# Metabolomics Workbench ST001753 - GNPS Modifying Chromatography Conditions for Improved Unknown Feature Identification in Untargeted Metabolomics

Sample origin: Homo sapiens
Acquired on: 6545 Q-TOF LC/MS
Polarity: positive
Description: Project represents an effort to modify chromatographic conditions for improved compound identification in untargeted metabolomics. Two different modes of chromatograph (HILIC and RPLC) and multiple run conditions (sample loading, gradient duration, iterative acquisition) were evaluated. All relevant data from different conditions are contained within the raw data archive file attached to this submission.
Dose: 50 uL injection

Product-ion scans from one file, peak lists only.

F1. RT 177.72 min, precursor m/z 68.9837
Peak m/z,intensity [%]
40.4943,73
40.9954,22
41.2787,6
42.0332,83
55.9338,7
65.9659,100
68.9877,8

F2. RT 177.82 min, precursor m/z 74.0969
Peak m/z,intensity [%]
46.0649,27
46.2599,2
49.9879,100
56.9333,19
74.0944,43

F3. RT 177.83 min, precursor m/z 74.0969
Peak m/z,intensity [%]
46.0647,96
46.5079,81
46.6628,5
49.9864,25
56.9347,100
57.0445,10
74.0956,21

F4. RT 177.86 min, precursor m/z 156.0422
Peak m/z,intensity [%]
51.9399,15
56.9405,41
56.9657,95
67.9348,100
67.9731,3
68.9351,22
70.9415,61
96.9354,31
96.9698,21
97.9320,34
99.9434,55
110.0704,45
115.9376,17
142.9543,57

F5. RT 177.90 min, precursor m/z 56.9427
Peak m/z,intensity [%]
55.9347,100
56.9425,23
56.9651,13
57.0974,1

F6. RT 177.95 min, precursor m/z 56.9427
Peak m/z,intensity [%]
55.9347,100
56.0493,2
56.9423,27
56.9647,15
57.0292,1

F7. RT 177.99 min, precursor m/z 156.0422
Peak m/z,intensity [%]
51.9396,32
52.9481,84
55.0554,29
57.9335,42
67.9346,100
67.9565,10
68.9323,18
70.9770,21
84.0794,56
84.1052,6
85.9441,62
85.9663,7
96.9349,55
112.0527,6
114.0877,37

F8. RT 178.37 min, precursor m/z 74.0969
Peak m/z,intensity [%]
46.0657,100
46.8208,5
49.9884,99
56.0494,14
56.9342,19
57.0446,17

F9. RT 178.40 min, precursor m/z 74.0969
Peak m/z,intensity [%]
42.0345,23
46.0286,21
46.0665,31
49.9880,100
56.9344,12

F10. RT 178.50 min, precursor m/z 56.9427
Peak m/z,intensity [%]
55.9347,100
55.9787,1
56.2871,2
56.9423,29
56.9650,21

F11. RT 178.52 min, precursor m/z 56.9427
Peak m/z,intensity [%]
55.9348,100
56.0115,1
56.0510,3
56.9426,33
56.9649,10

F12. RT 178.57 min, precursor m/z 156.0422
Peak m/z,intensity [%]
43.0184,100
52.9481,95
52.9727,2
63.9499,20
67.9314,16
83.9915,37
93.0425,18
102.9553,56
109.9579,32
112.0493,26
114.9370,21
114.9949,50

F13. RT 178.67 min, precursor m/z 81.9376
Peak m/z,intensity [%]
40.9865,9
49.9438,10
55.9338,6
67.0408,100
67.0710,4

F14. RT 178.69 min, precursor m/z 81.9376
Peak m/z,intensity [%]
41.0394,74
81.9385,100

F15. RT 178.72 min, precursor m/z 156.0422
Peak m/z,intensity [%]
40.0318,81
49.9467,54
51.9394,9
52.9440,33
56.9636,34
67.9366,100
81.9382,47
83.9371,41
87.0624,72
112.0545,30
120.9525,46

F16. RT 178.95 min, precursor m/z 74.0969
Peak m/z,intensity [%]
42.0352,52
46.5086,50
49.9875,100
50.0183,2
56.9354,84
74.0958,14

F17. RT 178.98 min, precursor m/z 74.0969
Peak m/z,intensity [%]
46.7010,8
46.9341,4
49.9885,100
56.9364,8

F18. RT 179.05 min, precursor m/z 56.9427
Peak m/z,intensity [%]
55.9348,100
56.0222,1
56.0485,2
56.9420,32
56.9647,11
57.0527,3

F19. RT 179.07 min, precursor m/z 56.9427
Peak m/z,intensity [%]
42.0224,4
44.9795,4
56.9419,100

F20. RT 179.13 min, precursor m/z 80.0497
Peak m/z,intensity [%]
51.0223,5
53.0395,100
78.0336,11
80.0497,79

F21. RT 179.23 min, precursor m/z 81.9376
Peak m/z,intensity [%]
41.0386,100
72.9379,59
72.9625,3

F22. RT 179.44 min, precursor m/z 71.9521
Peak m/z,intensity [%]
40.0898,2
40.2441,3
42.0347,27
44.0501,67
55.0555,29
55.0835,1
55.9351,28
56.0510,11
56.9343,10
57.0564,9
57.2340,2
71.9518,100

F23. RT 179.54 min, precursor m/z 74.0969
Peak m/z,intensity [%]
40.9867,18
41.9593,23
46.0654,17
49.9883,82
56.9346,14
74.0965,100

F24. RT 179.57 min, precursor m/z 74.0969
Peak m/z,intensity [%]
46.0652,100
49.9896,72
50.0139,4
56.9346,50
58.0285,54
59.7073,5
72.0716,51
74.0956,8

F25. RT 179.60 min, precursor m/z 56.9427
Peak m/z,intensity [%]
55.9349,100
55.9704,1
56.0492,1
56.9433,26
56.9659,18
56.9865,1

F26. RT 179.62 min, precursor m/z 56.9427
Peak m/z,intensity [%]
54.9362,2
56.9425,100

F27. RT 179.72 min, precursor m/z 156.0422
Peak m/z,intensity [%]
52.9478,93
68.9352,63
111.9732,81
139.9106,100

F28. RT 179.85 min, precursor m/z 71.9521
Peak m/z,intensity [%]
42.0345,27
44.0499,88
53.3837,4
55.0544,100
55.9348,58
57.0577,36
71.9512,58
